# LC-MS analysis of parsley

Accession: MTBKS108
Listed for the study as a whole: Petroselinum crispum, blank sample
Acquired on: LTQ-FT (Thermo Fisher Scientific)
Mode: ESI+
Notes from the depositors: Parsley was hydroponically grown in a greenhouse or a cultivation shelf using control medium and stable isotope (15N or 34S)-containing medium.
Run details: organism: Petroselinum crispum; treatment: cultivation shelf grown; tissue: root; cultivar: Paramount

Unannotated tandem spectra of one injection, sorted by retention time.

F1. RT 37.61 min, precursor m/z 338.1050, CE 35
```
233.104 | 21
248.111 | 47
256.186 | 36
260.041 | 28
274.107 | 75
302.020 | 43
320.123 | 999
```

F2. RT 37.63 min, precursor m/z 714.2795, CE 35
```
211.176 | 576
243.898 | 497
256.314 | 189
318.963 | 157
371.301 | 448
392.289 | 143
415.279 | 238
462.797 | 491
486.993 | 116
494.333 | 114
534.156 | 460
538.555 | 231
546.190 | 347
554.858 | 172
565.376 | 478
581.294 | 789
584.447 | 980
610.252 | 264
653.354 | 129
661.162 | 210
668.201 | 193
678.038 | 487
681.259 | 123
682.109 | 260
689.760 | 128
695.385 | 558
696.625 | 999
707.381 | 121
```

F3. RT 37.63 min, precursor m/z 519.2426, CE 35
```
217.078 | 82
246.873 | 173
253.102 | 295
271.226 | 99
306.888 | 763
327.131 | 89
339.006 | 164
343.191 | 149
344.122 | 122
365.153 | 118
372.139 | 83
380.240 | 237
387.234 | 277
396.243 | 121
413.215 | 92
421.316 | 94
431.050 | 114
438.391 | 86
447.197 | 188
453.122 | 137
455.145 | 110
457.145 | 132
481.557 | 95
483.558 | 164
489.250 | 150
491.485 | 127
497.468 | 98
501.093 | 999
```

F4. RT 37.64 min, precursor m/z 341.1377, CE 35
```
136.985 | 221
161.002 | 88
174.960 | 88
177.133 | 21
178.986 | 22
187.084 | 79
189.078 | 45
217.065 | 85
263.200 | 28
271.217 | 101
291.257 | 194
309.190 | 118
311.212 | 287
313.161 | 49
323.126 | 999
```

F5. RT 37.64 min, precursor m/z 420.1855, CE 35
```
132.938 | 76
137.032 | 46
150.086 | 59
161.046 | 50
175.070 | 43
205.004 | 97
213.191 | 33
223.053 | 688
239.963 | 97
240.889 | 205
252.971 | 59
257.864 | 85
258.852 | 559
270.282 | 84
270.970 | 348
277.029 | 59
288.048 | 101
291.278 | 40
294.323 | 133
295.069 | 999
298.350 | 34
341.226 | 97
373.910 | 43
376.285 | 152
379.427 | 32
402.326 | 409
403.106 | 184
407.694 | 33
```

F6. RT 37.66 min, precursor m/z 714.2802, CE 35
```
211.199 | 999
250.847 | 152
319.141 | 114
324.826 | 831
343.263 | 114
378.092 | 140
420.152 | 226
420.805 | 119
456.351 | 202
459.302 | 151
463.399 | 226
491.215 | 577
537.766 | 718
541.559 | 945
543.087 | 201
552.628 | 260
555.843 | 196
576.867 | 119
582.465 | 256
591.709 | 201
594.319 | 200
632.739 | 799
641.898 | 192
675.331 | 132
677.197 | 278
678.145 | 139
687.221 | 630
696.374 | 277
```

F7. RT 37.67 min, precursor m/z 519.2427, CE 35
```
253.190 | 139
271.196 | 97
281.205 | 93
300.117 | 99
307.014 | 211
320.973 | 93
337.228 | 56
339.092 | 68
343.135 | 71
357.087 | 59
365.321 | 77
367.322 | 74
378.463 | 82
387.286 | 130
399.088 | 71
401.448 | 74
429.076 | 67
432.376 | 65
452.470 | 105
461.192 | 83
464.845 | 87
474.005 | 74
475.405 | 88
483.206 | 130
488.575 | 102
501.264 | 999
509.885 | 124
510.899 | 77
```

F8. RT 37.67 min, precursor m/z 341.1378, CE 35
```
136.976 | 225
161.016 | 59
175.042 | 72
177.052 | 27
179.042 | 25
187.123 | 71
189.151 | 34
217.082 | 96
263.288 | 30
271.197 | 126
291.186 | 213
309.178 | 110
311.139 | 299
313.278 | 45
323.144 | 999
```

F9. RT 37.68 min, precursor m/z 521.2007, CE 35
```
139.963 | 103
161.048 | 137
218.194 | 113
248.763 | 184
250.765 | 126
274.107 | 292
275.158 | 397
297.197 | 122
298.957 | 143
299.936 | 148
325.264 | 121
345.257 | 124
347.219 | 243
360.927 | 137
383.086 | 104
403.123 | 100
415.226 | 120
421.093 | 97
436.472 | 136
442.318 | 150
448.848 | 107
463.515 | 117
477.388 | 143
487.131 | 129
502.070 | 212
504.586 | 291
505.235 | 999
514.196 | 296
```

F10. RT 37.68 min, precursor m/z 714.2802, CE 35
```
211.037 | 999
211.918 | 67
244.257 | 59
269.163 | 88
287.314 | 55
302.220 | 62
325.221 | 128
373.250 | 96
376.458 | 76
389.143 | 56
402.185 | 92
448.974 | 135
450.521 | 99
467.567 | 131
486.796 | 55
533.904 | 116
534.794 | 62
536.609 | 117
538.505 | 55
543.466 | 75
567.888 | 98
570.412 | 243
628.543 | 59
666.355 | 267
671.537 | 55
678.009 | 266
697.411 | 396
700.201 | 256
```

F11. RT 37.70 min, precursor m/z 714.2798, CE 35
```
210.967 | 999
212.239 | 130
315.251 | 87
318.929 | 77
324.786 | 213
326.257 | 81
376.220 | 125
440.113 | 151
481.230 | 100
487.365 | 87
513.411 | 176
533.309 | 86
552.201 | 75
567.468 | 138
571.289 | 94
581.470 | 87
583.403 | 155
586.535 | 158
606.607 | 103
625.412 | 269
626.184 | 92
654.326 | 127
670.615 | 101
675.171 | 102
679.461 | 88
682.482 | 65
696.405 | 414
697.268 | 256
```

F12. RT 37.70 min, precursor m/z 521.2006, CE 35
```
181.095 | 125
202.900 | 89
255.015 | 120
288.157 | 121
312.331 | 88
313.289 | 95
315.986 | 103
343.252 | 181
345.841 | 132
346.979 | 186
360.390 | 125
361.069 | 274
368.413 | 88
369.115 | 105
373.233 | 171
394.330 | 219
408.436 | 208
449.389 | 94
451.266 | 91
459.304 | 136
476.726 | 112
486.419 | 99
488.078 | 92
492.439 | 92
503.378 | 111
504.497 | 193
505.303 | 999
514.295 | 334
```

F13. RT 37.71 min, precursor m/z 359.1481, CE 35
```
103.043 | 50
131.071 | 328
137.047 | 142
147.059 | 27
161.131 | 66
162.997 | 740
175.057 | 70
179.019 | 106
187.106 | 159
193.114 | 58
197.159 | 45
204.837 | 47
235.005 | 95
285.314 | 23
291.201 | 125
296.300 | 31
297.184 | 28
299.161 | 57
311.126 | 137
312.378 | 26
313.237 | 35
314.358 | 26
315.339 | 21
323.258 | 178
329.164 | 53
340.899 | 999
342.278 | 77
350.293 | 124
```

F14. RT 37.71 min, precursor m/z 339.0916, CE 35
```
159.030 | 30
176.994 | 112
193.145 | 23
207.101 | 30
216.078 | 26
232.993 | 29
235.202 | 55
236.049 | 85
237.061 | 23
249.062 | 56
255.980 | 25
256.959 | 58
261.011 | 36
273.007 | 65
274.197 | 24
275.200 | 66
277.061 | 32
278.140 | 24
279.206 | 50
293.109 | 71
294.247 | 26
298.225 | 35
301.776 | 43
302.944 | 69
307.091 | 53
311.334 | 43
320.266 | 557
321.134 | 999
```

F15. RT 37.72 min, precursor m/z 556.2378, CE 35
```
230.164 | 176
306.155 | 184
329.200 | 184
341.244 | 295
342.365 | 235
359.165 | 168
377.274 | 302
379.126 | 176
381.317 | 175
382.053 | 159
396.145 | 181
409.246 | 204
427.363 | 237
429.136 | 468
430.186 | 189
438.371 | 185
483.264 | 214
492.886 | 202
505.177 | 350
514.337 | 400
522.260 | 762
523.158 | 910
530.779 | 335
532.394 | 177
534.172 | 213
539.283 | 876
540.337 | 999
550.148 | 355
```

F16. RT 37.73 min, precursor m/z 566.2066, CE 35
```
169.975 | 73
179.101 | 181
206.138 | 33
211.113 | 999
251.244 | 39
271.183 | 32
272.038 | 36
321.183 | 70
337.376 | 57
338.971 | 96
355.148 | 67
356.347 | 44
389.303 | 40
404.249 | 50
433.069 | 72
467.379 | 37
475.719 | 33
478.420 | 70
494.296 | 56
497.539 | 39
519.247 | 28
520.295 | 36
522.890 | 42
530.273 | 39
547.279 | 181
548.457 | 110
550.676 | 29
556.177 | 33
```

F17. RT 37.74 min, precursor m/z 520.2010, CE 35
```
161.068 | 999
203.056 | 89
225.093 | 44
305.072 | 84
322.304 | 112
323.133 | 173
325.042 | 420
337.294 | 40
340.205 | 85
340.947 | 146
343.166 | 49
344.176 | 45
345.264 | 40
358.126 | 64
373.219 | 39
391.286 | 75
394.901 | 39
429.317 | 56
431.016 | 47
476.273 | 45
482.747 | 60
484.470 | 121
485.340 | 77
490.705 | 50
502.078 | 320
502.857 | 132
506.928 | 123
511.369 | 81
```

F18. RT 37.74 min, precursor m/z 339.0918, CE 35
```
153.025 | 23
159.016 | 34
162.949 | 61
177.125 | 92
217.121 | 40
226.203 | 33
232.199 | 28
234.089 | 29
236.147 | 93
249.132 | 55
261.108 | 23
264.130 | 24
274.138 | 82
275.245 | 40
278.153 | 33
279.278 | 27
285.143 | 34
292.108 | 31
293.187 | 54
295.214 | 39
297.816 | 34
302.242 | 23
302.972 | 99
307.039 | 64
309.070 | 35
320.370 | 578
321.244 | 999
322.180 | 49
```

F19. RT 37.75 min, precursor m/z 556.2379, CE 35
```
278.040 | 156
281.211 | 251
341.217 | 174
342.151 | 381
343.060 | 263
360.349 | 229
379.107 | 218
381.262 | 383
382.175 | 247
393.312 | 164
396.168 | 463
429.317 | 403
445.403 | 221
454.522 | 180
468.044 | 161
482.871 | 193
497.050 | 214
498.303 | 230
499.548 | 235
508.688 | 169
512.174 | 270
522.457 | 316
523.079 | 965
536.291 | 216
539.513 | 736
540.281 | 999
541.294 | 187
549.064 | 302
```

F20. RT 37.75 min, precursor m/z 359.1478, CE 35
```
103.059 | 52
131.042 | 522
137.023 | 218
161.158 | 59
163.062 | 999
164.979 | 46
175.084 | 104
178.947 | 121
187.112 | 176
192.948 | 72
205.074 | 148
234.811 | 101
255.176 | 30
271.241 | 37
285.226 | 28
291.121 | 210
296.344 | 56
299.079 | 144
311.226 | 177
312.987 | 128
317.865 | 33
323.209 | 267
329.179 | 62
330.185 | 28
330.971 | 37
341.212 | 985
342.129 | 94
350.151 | 375
```

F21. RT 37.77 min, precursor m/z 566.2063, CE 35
```
170.093 | 109
179.076 | 244
211.094 | 999
262.066 | 21
271.185 | 47
302.986 | 35
320.801 | 88
337.213 | 64
338.984 | 85
340.311 | 20
355.186 | 87
356.082 | 90
375.064 | 26
388.127 | 26
417.495 | 22
418.702 | 33
433.159 | 33
434.219 | 24
458.208 | 22
484.829 | 35
491.210 | 41
512.894 | 35
519.558 | 27
527.584 | 30
530.342 | 40
540.268 | 29
547.429 | 127
548.373 | 125
```

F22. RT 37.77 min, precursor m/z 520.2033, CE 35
```
161.022 | 999
162.927 | 26
179.123 | 35
203.187 | 135
309.247 | 63
323.155 | 104
325.253 | 212
326.279 | 42
341.184 | 54
357.440 | 27
358.312 | 36
366.233 | 26
422.210 | 29
429.506 | 30
430.268 | 35
431.964 | 100
439.280 | 49
450.380 | 46
457.835 | 37
473.418 | 66
474.406 | 30
476.527 | 64
483.752 | 58
485.361 | 57
501.539 | 111
502.274 | 226
503.062 | 62
511.094 | 36
```

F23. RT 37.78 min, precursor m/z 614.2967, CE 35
```
274.082 | 291
287.239 | 153
325.284 | 160
341.239 | 516
347.658 | 186
358.925 | 143
368.991 | 266
424.692 | 218
436.344 | 217
443.300 | 999
451.916 | 216
457.695 | 212
460.396 | 266
481.457 | 529
482.081 | 291
485.170 | 166
495.447 | 349
521.265 | 151
532.470 | 427
542.541 | 170
548.972 | 214
551.448 | 158
567.974 | 208
569.362 | 635
570.527 | 140
578.133 | 246
595.401 | 372
596.376 | 884
```

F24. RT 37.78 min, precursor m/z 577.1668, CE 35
```
307.277 | 96
338.388 | 212
389.126 | 93
396.256 | 145
397.031 | 121
403.384 | 132
410.844 | 139
412.373 | 121
414.328 | 216
415.338 | 103
430.114 | 147
445.089 | 236
447.220 | 266
448.304 | 185
486.343 | 203
487.176 | 91
489.929 | 127
491.052 | 129
496.425 | 224
519.796 | 119
533.399 | 249
540.300 | 125
545.797 | 114
549.225 | 152
554.405 | 112
558.463 | 363
559.305 | 999
568.114 | 226
```

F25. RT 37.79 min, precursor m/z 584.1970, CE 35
```
175.077 | 34
291.042 | 41
311.110 | 75
323.148 | 63
341.181 | 160
359.019 | 47
387.166 | 39
405.155 | 999
420.347 | 23
421.414 | 32
422.338 | 35
486.986 | 21
521.145 | 23
565.093 | 29
566.421 | 103
```

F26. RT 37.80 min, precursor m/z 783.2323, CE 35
```
339.095 | 110
345.377 | 160
440.515 | 114
456.387 | 230
477.334 | 166
540.346 | 176
551.714 | 200
577.286 | 156
585.468 | 91
607.578 | 194
620.554 | 219
636.304 | 96
647.173 | 165
648.096 | 457
654.418 | 185
662.818 | 123
679.713 | 207
680.513 | 249
687.146 | 226
693.014 | 206
697.136 | 587
701.861 | 220
721.490 | 169
753.092 | 594
754.301 | 185
755.509 | 141
764.347 | 159
765.086 | 999
```

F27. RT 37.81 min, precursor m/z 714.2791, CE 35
```
207.125 | 269
209.121 | 266
211.118 | 482
212.108 | 407
269.958 | 321
272.246 | 433
324.824 | 975
448.989 | 294
487.909 | 350
525.336 | 280
534.257 | 324
535.863 | 380
540.238 | 336
553.403 | 307
558.183 | 255
561.755 | 553
617.601 | 305
626.070 | 316
627.481 | 441
635.352 | 933
640.496 | 305
654.739 | 447
672.533 | 468
694.089 | 446
697.970 | 999
700.487 | 417
706.817 | 379
708.072 | 463
```

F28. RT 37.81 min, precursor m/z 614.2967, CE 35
```
230.977 | 202
302.065 | 249
318.309 | 294
330.874 | 281
431.245 | 205
443.340 | 421
446.432 | 390
463.384 | 235
474.406 | 242
481.156 | 604
485.498 | 247
497.465 | 273
498.205 | 195
523.244 | 251
525.845 | 217
528.353 | 434
538.812 | 300
540.205 | 399
548.459 | 237
556.626 | 212
558.530 | 250
560.547 | 999
569.437 | 378
570.438 | 319
579.163 | 200
583.539 | 365
595.312 | 775
596.412 | 600
```

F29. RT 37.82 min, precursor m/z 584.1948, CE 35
```
279.260 | 26
290.805 | 38
311.372 | 39
323.246 | 71
341.066 | 103
358.391 | 20
387.175 | 46
405.218 | 999
407.154 | 23
424.520 | 21
497.465 | 26
520.932 | 39
550.282 | 20
561.440 | 27
565.434 | 41
566.521 | 111
```

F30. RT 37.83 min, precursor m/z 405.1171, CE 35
```
138.951 | 28
161.004 | 36
243.056 | 27
259.216 | 25
299.309 | 37
317.195 | 38
343.174 | 86
357.105 | 356
369.249 | 211
375.181 | 85
387.120 | 999
388.046 | 30
```

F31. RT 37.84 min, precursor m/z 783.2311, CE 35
```
249.311 | 300
351.968 | 179
425.267 | 228
456.536 | 272
473.472 | 184
485.026 | 223
517.954 | 356
542.326 | 169
585.307 | 197
597.535 | 206
605.070 | 300
607.294 | 196
617.965 | 371
620.413 | 879
621.502 | 999
636.465 | 212
637.617 | 436
646.532 | 168
651.613 | 212
679.448 | 679
685.370 | 510
698.519 | 321
721.609 | 261
733.467 | 294
739.324 | 717
760.824 | 372
764.322 | 861
765.263 | 210
```

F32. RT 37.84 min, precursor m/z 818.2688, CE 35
```
309.331 | 284
379.122 | 482
449.400 | 240
469.818 | 250
511.327 | 294
549.249 | 456
554.624 | 237
594.361 | 380
606.296 | 252
614.479 | 430
622.641 | 549
629.886 | 505
639.263 | 316
686.108 | 793
689.456 | 289
702.526 | 308
706.198 | 337
717.205 | 298
719.467 | 316
729.845 | 314
755.632 | 522
765.237 | 506
768.349 | 628
772.686 | 374
782.954 | 999
797.615 | 334
799.678 | 550
800.520 | 876
```

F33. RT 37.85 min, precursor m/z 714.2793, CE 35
```
210.964 | 851
222.244 | 329
314.051 | 276
325.153 | 526
357.400 | 248
368.296 | 245
375.268 | 423
403.434 | 213
434.271 | 336
455.713 | 246
504.614 | 374
517.384 | 460
526.387 | 207
527.236 | 469
530.303 | 204
554.268 | 999
584.938 | 371
609.612 | 412
635.358 | 872
635.964 | 318
641.254 | 300
647.283 | 236
649.910 | 411
655.626 | 231
668.119 | 266
672.036 | 297
697.758 | 657
698.517 | 548
```

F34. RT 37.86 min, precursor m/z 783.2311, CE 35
```
313.224 | 204
393.109 | 691
410.768 | 275
457.487 | 331
468.084 | 349
496.486 | 169
505.819 | 405
518.957 | 169
536.369 | 211
580.052 | 238
587.441 | 176
597.434 | 489
601.409 | 178
614.178 | 217
622.730 | 621
628.711 | 463
636.414 | 207
663.974 | 230
666.659 | 463
698.231 | 659
699.453 | 168
703.264 | 465
722.538 | 444
734.302 | 648
752.513 | 267
757.053 | 460
765.457 | 525
766.836 | 999
```

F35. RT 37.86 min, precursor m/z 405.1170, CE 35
```
161.078 | 36
193.101 | 26
259.050 | 21
299.172 | 45
317.032 | 57
343.141 | 67
357.073 | 346
369.167 | 182
375.121 | 83
387.101 | 999
388.213 | 23
```

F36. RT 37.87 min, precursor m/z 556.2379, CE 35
```
175.200 | 22
187.068 | 49
217.168 | 29
234.141 | 94
235.067 | 42
290.913 | 28
305.268 | 205
306.279 | 25
311.181 | 121
323.300 | 202
329.064 | 45
341.179 | 999
343.221 | 22
358.379 | 61
359.041 | 242
379.212 | 25
380.360 | 23
503.213 | 218
520.484 | 411
521.144 | 611
534.390 | 21
537.406 | 82
538.362 | 85
```

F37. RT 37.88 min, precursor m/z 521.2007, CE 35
```
161.027 | 615
162.010 | 236
163.156 | 214
217.070 | 170
273.166 | 999
291.147 | 116
297.186 | 168
303.185 | 102
311.091 | 172
315.192 | 103
322.784 | 102
324.972 | 205
325.957 | 152
339.313 | 88
341.090 | 449
345.344 | 291
359.057 | 264
381.373 | 101
397.447 | 90
432.308 | 94
473.423 | 168
477.367 | 155
484.585 | 103
485.438 | 260
486.258 | 119
503.139 | 974
503.781 | 137
512.076 | 145
```

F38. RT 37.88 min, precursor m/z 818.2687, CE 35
```
285.316 | 203
323.194 | 141
340.964 | 146
342.209 | 417
378.912 | 442
393.012 | 275
432.317 | 169
458.374 | 256
479.998 | 325
503.344 | 226
550.274 | 173
581.113 | 178
631.328 | 267
637.733 | 215
641.598 | 311
655.479 | 318
662.458 | 199
674.655 | 196
686.433 | 239
697.972 | 411
704.801 | 495
728.544 | 215
743.401 | 205
782.416 | 397
786.189 | 302
791.542 | 368
799.713 | 857
800.586 | 999
```

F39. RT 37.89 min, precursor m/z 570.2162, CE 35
```
187.135 | 90
273.180 | 49
291.079 | 146
311.183 | 182
323.354 | 112
337.245 | 57
343.032 | 372
352.248 | 61
355.298 | 282
373.042 | 999
374.395 | 100
401.305 | 49
408.307 | 94
409.244 | 66
423.428 | 90
475.741 | 51
495.309 | 69
498.454 | 56
504.289 | 123
509.282 | 64
510.359 | 87
516.779 | 118
525.395 | 126
532.529 | 81
534.513 | 152
548.549 | 56
551.224 | 122
552.342 | 335
```

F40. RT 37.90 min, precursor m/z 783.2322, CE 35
```
230.989 | 178
329.012 | 156
332.134 | 136
393.219 | 128
437.258 | 268
439.031 | 169
454.436 | 290
470.366 | 289
486.329 | 341
525.105 | 210
539.870 | 233
564.512 | 329
585.486 | 233
587.618 | 255
590.060 | 515
597.759 | 209
603.321 | 191
610.457 | 209
621.427 | 355
622.384 | 433
636.510 | 525
654.959 | 486
687.207 | 228
688.800 | 294
704.280 | 486
740.527 | 428
765.350 | 658
766.419 | 999
```

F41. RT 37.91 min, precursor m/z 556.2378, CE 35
```
175.138 | 21
187.106 | 47
217.145 | 34
234.086 | 36
235.042 | 34
290.246 | 32
305.318 | 141
306.185 | 46
311.194 | 126
323.166 | 248
329.234 | 52
341.177 | 845
358.213 | 42
358.940 | 193
394.266 | 25
503.195 | 135
518.522 | 21
520.850 | 999
537.481 | 108
538.339 | 74
547.053 | 23
```

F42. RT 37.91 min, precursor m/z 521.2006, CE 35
```
161.033 | 591
162.086 | 180
163.079 | 291
178.987 | 78
217.126 | 57
273.207 | 860
291.283 | 88
297.221 | 123
303.292 | 78
305.319 | 79
310.742 | 79
315.267 | 121
321.301 | 80
323.179 | 305
325.224 | 198
341.208 | 420
345.298 | 201
359.135 | 311
389.425 | 71
439.828 | 98
454.989 | 86
473.388 | 154
485.166 | 425
491.342 | 62
502.161 | 59
503.189 | 999
504.114 | 104
511.868 | 96
```

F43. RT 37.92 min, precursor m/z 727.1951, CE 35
```
271.122 | 289
317.187 | 999
359.177 | 73
433.200 | 467
479.214 | 634
547.304 | 64
565.216 | 224
595.155 | 416
709.096 | 29
```

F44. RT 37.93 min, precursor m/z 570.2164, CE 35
```
207.090 | 63
218.977 | 50
248.965 | 47
311.116 | 60
323.389 | 68
325.184 | 119
343.068 | 131
355.112 | 460
368.735 | 50
372.453 | 143
373.073 | 999
419.795 | 71
422.509 | 66
423.365 | 46
424.128 | 59
441.200 | 150
455.294 | 91
456.134 | 56
505.679 | 69
508.371 | 56
520.505 | 62
526.180 | 52
535.183 | 45
547.996 | 80
551.232 | 141
552.352 | 248
555.015 | 99
561.342 | 146
```

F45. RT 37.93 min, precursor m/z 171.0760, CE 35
```
71.993 | 100
89.091 | 431
95.012 | 29
96.924 | 21
106.900 | 20
109.072 | 56
111.092 | 62
124.899 | 69
125.981 | 93
130.059 | 999
135.062 | 87
142.969 | 247
153.018 | 471
154.085 | 68
156.079 | 159
160.878 | 25
```

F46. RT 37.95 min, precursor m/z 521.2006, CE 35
```
160.895 | 156
162.896 | 53
180.790 | 312
273.125 | 170
274.263 | 123
283.337 | 41
301.256 | 41
303.257 | 102
324.156 | 72
325.171 | 135
329.292 | 81
333.356 | 62
341.189 | 85
342.303 | 379
342.930 | 999
345.234 | 71
363.249 | 51
375.388 | 44
376.384 | 51
382.264 | 38
385.269 | 41
393.143 | 50
485.976 | 114
486.911 | 103
503.399 | 210
504.317 | 411
505.206 | 52
507.871 | 90
```

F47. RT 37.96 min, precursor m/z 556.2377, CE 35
```
175.023 | 64
234.098 | 88
235.097 | 53
275.132 | 75
277.135 | 98
290.316 | 150
306.239 | 106
311.207 | 121
312.387 | 96
323.195 | 140
324.244 | 195
336.991 | 79
341.102 | 861
342.111 | 580
358.861 | 263
359.961 | 90
381.027 | 60
394.216 | 73
395.326 | 66
397.049 | 122
471.237 | 65
503.265 | 164
504.173 | 133
520.312 | 299
521.085 | 999
522.036 | 590
538.507 | 188
539.423 | 178
```

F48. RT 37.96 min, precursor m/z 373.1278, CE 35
```
137.086 | 26
175.031 | 31
192.781 | 21
194.056 | 21
200.974 | 24
210.270 | 27
219.084 | 166
311.136 | 26
313.227 | 61
323.139 | 47
325.142 | 103
328.304 | 26
329.158 | 24
331.163 | 32
337.056 | 22
341.312 | 22
343.147 | 858
355.117 | 999
364.254 | 24
```

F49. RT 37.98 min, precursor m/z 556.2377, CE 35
```
179.133 | 46
186.942 | 65
218.092 | 54
233.033 | 46
277.024 | 70
290.287 | 94
305.120 | 76
311.152 | 85
323.147 | 228
324.248 | 118
336.798 | 97
341.129 | 999
342.200 | 550
358.279 | 75
358.968 | 266
359.912 | 108
393.386 | 46
394.954 | 76
396.971 | 121
503.137 | 198
504.269 | 102
519.156 | 56
520.229 | 155
520.979 | 714
521.945 | 435
527.114 | 46
538.397 | 203
539.286 | 66
```

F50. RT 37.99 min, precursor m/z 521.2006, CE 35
```
161.037 | 105
161.893 | 31
163.037 | 121
180.944 | 90
187.938 | 30
223.143 | 58
273.171 | 47
274.146 | 85
316.175 | 59
322.708 | 27
325.011 | 89
326.083 | 22
340.260 | 25
341.229 | 70
342.729 | 999
345.350 | 59
360.358 | 30
377.249 | 28
382.318 | 22
435.888 | 21
456.275 | 35
459.931 | 21
478.371 | 42
486.268 | 68
487.084 | 35
503.183 | 195
504.343 | 227
512.733 | 82
```

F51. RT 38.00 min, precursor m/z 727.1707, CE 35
```
271.065 | 72
302.128 | 20
317.111 | 999
318.225 | 216
359.235 | 71
433.162 | 158
434.243 | 25
479.112 | 669
480.220 | 221
547.264 | 56
565.102 | 187
566.171 | 59
595.155 | 117
709.240 | 21
```
